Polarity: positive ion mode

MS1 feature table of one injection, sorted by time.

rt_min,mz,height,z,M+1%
15.47,650.660,5.0e1,-,-
15.47,588.544,4.2e1,-,-
15.47,676.679,3.2e1,-,-
15.47,963.599,3.1e1,-,-
15.47,649.641,2.8e1,-,-
15.48,672.640,3.6e1,-,-
15.48,532.489,2.3e1,-,-
15.48,584.501,2.3e1,-,-
15.48,506.463,1.9e1,-,-
15.48,541.552,1.9e1,-,-
15.48,559.493,1.6e1,-,-
15.49,182.963,4.7e1,-,-
15.49,602.567,4.4e1,-,-
15.49,646.629,3.9e1,-,-
15.49,642.596,2.9e1,-,-
15.49,146.980,2.4e1,-,-
15.49,497.475,1.4e1,-,-
15.49,573.508,1.4e1,-,-
15.50,536.512,6.0e1,-,-
15.50,596.613,4.4e1,-,-
15.50,600.560,3.1e1,-,-
15.50,514.534,1.7e1,-,-
15.50,530.467,1.6e1,-,-
15.50,703.692,1.3e1,-,-
15.50,613.548,1.1e1,-,-
15.50,241.885,1.1e1,-,-
15.51,574.534,4.5e1,-,-
15.51,662.656,4.3e1,-,-
15.51,529.249,3.9e1,-,-
15.51,496.487,3.8e1,-,-
15.51,512.522,3.2e1,-,-
15.51,553.562,3.0e1,-,-
15.51,661.628,2.7e1,-,-
15.51,611.624,2.5e1,-,-
15.51,583.603,2.4e1,-,-
15.51,125.970,1.5e1,-,-
15.52,652.671,4.8e1,-,-
15.52,223.988,3.7e1,-,-
15.52,591.563,3.1e1,-,-
15.52,607.590,2.9e1,-,-
15.52,441.305,2.4e1,-,-
15.52,555.566,2.3e1,-,-
15.52,544.487,2.2e1,-,-
15.52,640.569,2.0e1,-,-
15.52,102.128,1.7e1,-,-
15.52,499.499,1.4e1,-,-
15.52,244.887,1.2e1,-,-
15.53,618.590,5.6e1,-,-
15.53,526.531,5.2e1,-,-
15.53,534.503,4.7e1,-,-
15.53,508.480,3.7e1,-,-
15.53,651.665,3.1e1,-,-
15.53,537.514,2.7e1,-,-
15.53,927.233,2.2e1,-,-
15.53,520.483,3.9e1,-,-
15.53,603.561,2.7e1,-,-
15.53,100.955,1.5e1,-,-
15.53,726.686,1.4e1,-,-
15.53,545.472,1.2e1,-,-
15.54,540.545,5.5e1,-,-
15.54,561.522,2.8e1,-,-
15.54,470.465,2.1e1,-,-
15.54,518.469,1.7e1,-,-
15.54,556.576,1.6e1,-,-
15.54,509.283,1.6e1,-,-
15.54,500.519,1.5e1,-,-
15.54,713.683,1.2e1,-,-
15.55,688.668,3.3e1,-,-
15.55,694.710,2.5e1,-,-
15.55,535.496,2.1e1,-,-
15.55,468.449,1.9e1,-,-
15.56,562.533,5.8e1,-,-
15.56,510.497,4.4e1,-,-
15.56,621.613,3.1e1,-,-
15.56,581.583,2.8e1,-,-
15.57,594.592,6.2e1,-,-
15.57,524.512,5.3e1,1,48
15.57,568.578,5.2e1,-,-
15.57,636.631,4.8e1,-,-
15.57,642.596,3.3e1,-,-
15.57,619.585,3.2e1,-,-
15.57,572.515,3.0e1,-,-
15.57,686.648,2.9e1,-,-
15.57,700.679,2.7e1,-,-
15.57,653.674,1.9e1,-,-
15.57,158.965,1.7e1,-,-
15.57,640.670,1.6e1,-,-
15.57,734.740,1.3e1,-,-
15.57,483.479,1.1e1,-,-
15.58,606.589,5.7e1,-,-
15.58,658.626,3.8e1,-,-
15.58,614.564,3.3e1,-,-
15.58,146.983,3.2e1,-,-
15.58,100.961,1.8e1,-,-
15.58,701.668,1.8e1,-,-
15.58,530.476,1.6e1,-,-
15.58,627.554,1.2e1,-,-
15.58,622.617,5.4e1,1,64
15.58,510.505,5.0e1,-,-
15.58,593.582,4.4e1,-,-
15.58,609.607,3.8e1,-,-
15.58,165.992,3.2e1,-,-
15.58,633.605,2.3e1,-,-
15.58,667.670,2.2e1,-,-
15.58,167.985,1.5e1,-,-
15.58,485.290,1.4e1,-,-
15.59,413.276,2.7e1,-,-
15.59,625.638,2.6e1,-,-
15.59,629.570,2.2e1,-,-
15.59,286.901,1.7e1,-,-
15.59,156.993,1.6e1,-,-
15.59,112.085,1.3e1,-,-
15.60,620.603,6.0e1,-,-
15.60,579.567,3.8e1,-,-
15.60,600.419,2.5e1,-,-
15.60,215.126,1.8e1,-,-
15.60,480.442,1.8e1,-,-
15.60,687.647,1.5e1,-,-
15.60,301.147,1.2e1,-,-
15.60,113.517,1.1e1,-,-
15.61,648.644,5.5e1,-,-
15.61,383.269,2.9e1,-,-
15.61,599.422,2.8e1,-,-
15.61,718.697,2.2e1,-,-
15.61,732.733,1.9e1,-,-
15.61,519.464,1.3e1,-,-
15.62,933.625,4.3e1,-,-
15.62,605.585,3.3e1,-,-
15.62,511.503,2.7e1,-,-
15.62,506.472,2.5e1,-,-
15.62,756.733,1.7e1,-,-
15.62,911.523,1.6e1,-,-
15.62,138.973,1.4e1,-,-
15.63,596.604,4.8e1,-,-
15.63,638.656,4.0e1,-,-
15.63,678.685,3.9e1,-,-
15.63,609.616,3.1e1,-,-
15.63,670.639,3.1e1,-,-
15.63,940.599,2.2e1,-,-
15.63,765.469,1.7e1,-,-
15.64,638.642,4.6e1,-,-
15.64,142.991,3.6e1,-,-
15.64,595.592,3.1e1,-,-
15.64,542.556,2.5e1,-,-
15.64,673.645,2.5e1,-,-
15.64,705.701,2.2e1,-,-
15.64,511.511,1.8e1,-,-
15.64,905.509,1.8e1,-,-
15.64,744.745,1.3e1,-,-
15.64,481.456,1.3e1,-,-
15.64,149.028,1.1e1,-,-
15.64,632.604,4.5e1,-,-
15.64,628.579,4.1e1,-,-
15.64,512.514,3.5e1,-,-
15.64,611.628,2.9e1,-,-
15.64,555.559,2.7e1,-,-
15.64,558.515,2.6e1,-,-
15.64,568.430,2.1e1,-,-
15.64,865.492,1.9e1,-,-
15.64,669.633,1.9e1,-,-
15.64,726.688,1.6e1,-,-
15.64,715.192,1.6e1,-,-
15.64,554.417,1.3e1,-,-
15.64,110.018,1.1e1,-,-
15.65,676.670,4.2e1,-,-
15.65,702.695,3.8e1,-,-
15.65,635.630,3.3e1,-,-
15.65,498.495,3.2e1,-,-
15.65,633.615,3.2e1,-,-
15.65,667.686,2.1e1,-,-
15.65,509.475,1.8e1,-,-
15.65,182.190,1.5e1,-,-
15.65,456.459,1.3e1,-,-
15.66,540.542,5.4e1,-,-
15.66,619.597,3.3e1,-,-
15.66,523.493,2.6e1,-,-
15.66,529.245,2.4e1,-,-
15.66,486.266,2.4e1,-,-
15.66,427.308,2.3e1,-,-
15.66,533.483,2.0e1,-,-
15.66,655.584,1.2e1,-,-
15.67,588.554,5.3e1,-,-
15.67,660.640,4.8e1,-,-
15.67,575.532,3.0e1,-,-
15.67,597.612,2.8e1,-,-
15.67,573.394,2.5e1,-,-
15.67,657.612,2.2e1,-,-
15.67,728.698,2.0e1,-,-
15.67,441.302,1.9e1,-,-
15.67,758.754,1.6e1,-,-
15.68,338.341,5.1e1,-,-
15.68,624.637,4.9e1,-,-
15.68,553.550,4.0e1,-,-
15.68,532.488,3.5e1,-,-
15.68,652.671,3.5e1,-,-
15.68,537.518,3.5e1,-,-
15.68,589.542,3.1e1,-,-
15.68,103.958,1.9e1,-,-
15.68,1005.569,1.7e1,-,-
15.68,643.593,1.7e1,-,-
15.68,500.521,1.6e1,-,-
15.68,746.755,1.2e1,-,-
15.69,406.330,5.6e1,-,-
15.69,702.704,2.7e1,-,-
15.69,518.467,2.1e1,-,-
15.69,865.470,1.9e1,-,-
15.69,696.650,1.8e1,-,-
15.69,622.624,5.8e1,-,-
15.69,602.565,5.3e1,-,-
15.69,223.989,3.8e1,-,-
15.69,690.679,3.3e1,-,-
15.69,273.166,2.1e1,-,-
15.69,927.247,1.9e1,-,-
15.69,831.473,1.6e1,-,-
15.69,157.087,1.2e1,-,-
15.70,510.496,4.7e1,-,-
15.70,688.678,3.5e1,-,-
15.70,581.591,3.0e1,-,-
15.70,659.626,3.0e1,-,-
15.70,513.511,1.9e1,-,-
15.70,734.754,1.6e1,-,-
15.70,515.347,1.6e1,-,-
15.70,495.472,1.6e1,-,-
15.71,648.634,5.5e1,-,-
15.71,593.590,4.2e1,-,-
15.71,525.512,2.9e1,-,-
15.71,115.967,2.1e1,-,-
15.71,514.534,1.9e1,-,-
15.71,561.512,1.8e1,-,-
15.71,682.728,1.6e1,-,-
15.71,569.453,1.2e1,-,-
15.72,644.608,4.3e1,-,-
15.72,569.582,3.9e1,-,-
15.72,704.697,2.8e1,-,-
15.72,661.633,2.6e1,-,-
15.72,783.577,2.0e1,-,-
15.72,453.781,1.8e1,-,-
15.73,670.638,3.9e1,-,-
15.73,637.649,3.6e1,-,-
15.73,577.542,3.6e1,-,-
15.73,484.484,2.1e1,-,-
15.73,720.738,2.0e1,-,-
15.73,100.958,1.6e1,-,-
15.73,215.129,1.6e1,-,-
15.74,624.646,5.7e1,1,55
15.74,676.665,4.7e1,-,-
15.74,539.526,3.4e1,-,-
15.74,617.577,3.3e1,-,-
15.74,612.550,3.1e1,-,-
15.74,542.568,2.3e1,-,-
15.74,657.601,2.0e1,-,-
15.74,486.760,1.1e1,-,-
15.75,664.679,4.7e1,-,-
15.75,581.580,3.9e1,-,-
15.75,593.581,3.6e1,-,-
15.75,494.469,2.8e1,-,-
15.75,528.545,2.6e1,-,-
15.75,656.602,2.4e1,-,-
15.75,182.188,1.6e1,-,-
15.75,662.657,5.2e1,1,61
15.75,658.620,4.5e1,-,-
15.75,573.403,3.3e1,-,-
15.75,666.692,3.2e1,-,-
15.75,651.666,3.0e1,-,-
15.75,698.655,2.3e1,-,-
15.75,229.138,2.2e1,-,-
15.75,601.554,2.1e1,-,-
15.75,284.916,2.0e1,-,-
15.76,622.620,6.1e1,-,-
15.76,651.652,3.0e1,-,-
15.77,674.646,4.2e1,-,-
15.77,690.699,3.3e1,-,-
15.77,708.666,3.0e1,-,-
15.77,496.486,2.7e1,-,-
15.77,617.421,1.6e1,-,-
15.77,470.471,1.5e1,-,-
15.77,571.599,1.4e1,-,-
15.77,641.576,1.4e1,-,-
15.78,624.625,5.9e1,-,-
15.78,588.548,4.7e1,-,-
15.78,574.536,4.6e1,-,-
15.79,610.629,5.9e1,-,-
15.79,614.563,3.9e1,-,-
15.79,605.575,3.9e1,-,-
15.79,553.544,3.8e1,-,-
15.79,512.518,3.8e1,1,41
15.79,665.676,2.5e1,-,-
15.79,567.354,1.3e1,-,-
15.80,397.214,3.8e1,-,-
15.80,649.650,2.7e1,-,-
15.80,561.521,2.6e1,-,-
15.80,547.501,2.4e1,-,-
15.80,102.128,2.1e1,-,-
15.80,509.490,1.9e1,-,-
15.80,529.247,1.8e1,-,-
15.80,226.952,1.8e1,-,-
15.80,518.475,1.8e1,-,-
15.80,698.646,1.6e1,-,-
15.80,758.744,1.3e1,-,-
15.80,632.611,5.5e1,-,-
15.80,607.597,4.6e1,-,-
15.80,484.476,2.9e1,-,-
15.80,706.719,2.8e1,-,-
15.80,675.662,2.8e1,-,-
15.80,527.535,2.6e1,-,-
15.80,627.564,2.2e1,-,-
15.80,585.494,2.1e1,-,-
15.81,644.607,5.1e1,-,-
15.81,583.591,2.5e1,-,-
15.81,706.705,2.4e1,-,-
15.81,732.736,2.1e1,-,-
15.81,472.475,1.2e1,-,-
15.82,649.637,4.6e1,-,-
15.82,551.530,3.8e1,-,-
15.82,577.557,3.6e1,-,-
15.82,628.588,3.5e1,-,-
15.82,599.513,2.8e1,-,-
15.82,535.496,2.6e1,-,-
15.82,720.729,1.6e1,-,-
15.83,650.657,6.2e1,-,-
15.83,540.550,6.1e1,-,-
15.83,510.500,4.9e1,-,-
15.83,553.550,4.4e1,-,-
15.83,556.577,3.2e1,-,-
15.83,633.619,3.1e1,-,-
15.83,714.684,2.8e1,-,-
15.83,558.493,2.5e1,-,-
15.83,494.473,2.3e1,-,-
15.83,471.333,2.3e1,-,-
15.84,596.612,5.9e1,-,-
15.84,632.607,5.8e1,-,-
15.84,644.616,4.8e1,-,-
15.84,663.637,3.1e1,-,-
15.84,688.660,2.9e1,-,-
15.84,682.629,2.4e1,-,-
15.84,716.696,2.3e1,-,-
15.85,624.634,6.3e1,-,-
15.85,619.598,4.4e1,-,-
15.85,541.552,3.6e1,-,-
15.85,609.617,3.1e1,-,-
15.85,528.544,2.4e1,-,-
15.85,712.653,2.0e1,-,-
15.85,783.588,1.8e1,-,-
15.85,740.692,1.6e1,-,-
15.85,443.325,1.4e1,-,-
15.86,548.515,5.5e1,-,-
15.86,658.621,4.6e1,-,-
15.86,677.672,2.6e1,-,-
15.86,782.577,2.0e1,-,-
15.86,731.720,1.2e1,-,-
15.86,143.959,5.5e1,-,-
15.86,614.565,4.6e1,-,-
15.86,579.570,4.6e1,-,-
15.86,182.962,3.6e1,-,-
15.86,413.268,3.1e1,-,-
15.86,756.738,2.3e1,-,-
15.86,313.271,2.1e1,-,-
15.86,215.124,2.1e1,-,-
15.86,115.966,2.1e1,-,-
15.86,746.753,1.8e1,-,-
15.87,485.344,5.8e1,-,-
15.87,534.501,4.7e1,-,-
15.87,600.546,3.7e1,-,-
15.87,647.627,3.6e1,-,-
15.87,698.667,2.9e1,-,-
15.87,668.625,2.7e1,-,-
15.87,529.371,2.2e1,-,-
15.87,100.961,1.9e1,-,-
15.87,927.224,1.7e1,-,-
15.87,625.530,1.6e1,-,-
15.87,770.756,1.5e1,-,-
15.88,602.566,6.0e1,-,-
15.88,652.669,4.5e1,-,-
15.88,637.639,4.2e1,-,-
15.88,692.703,3.8e1,-,-
15.88,243.889,3.3e1,-,-
15.88,647.610,3.2e1,-,-
15.88,659.618,2.7e1,-,-
15.88,927.240,1.9e1,-,-
15.88,186.146,1.2e1,-,-
15.88,422.355,1.1e1,-,-
15.89,596.603,6.2e1,-,-
15.89,605.573,4.7e1,-,-
15.89,512.511,3.7e1,-,-
15.89,615.572,2.7e1,-,-
15.89,542.564,2.7e1,-,-
15.89,471.247,1.7e1,-,-
15.89,101.013,1.6e1,-,-
15.89,471.324,1.5e1,-,-
15.89,436.351,1.5e1,-,-
15.89,385.235,1.4e1,-,-
15.89,101.508,1.4e1,-,-
15.90,648.640,6.0e1,-,-
15.90,664.668,5.6e1,-,-
15.90,649.639,4.2e1,-,-
15.90,575.533,3.2e1,-,-
15.90,569.579,3.1e1,-,-
15.90,682.627,2.3e1,-,-
15.90,744.723,1.9e1,-,-
15.90,621.428,1.6e1,-,-
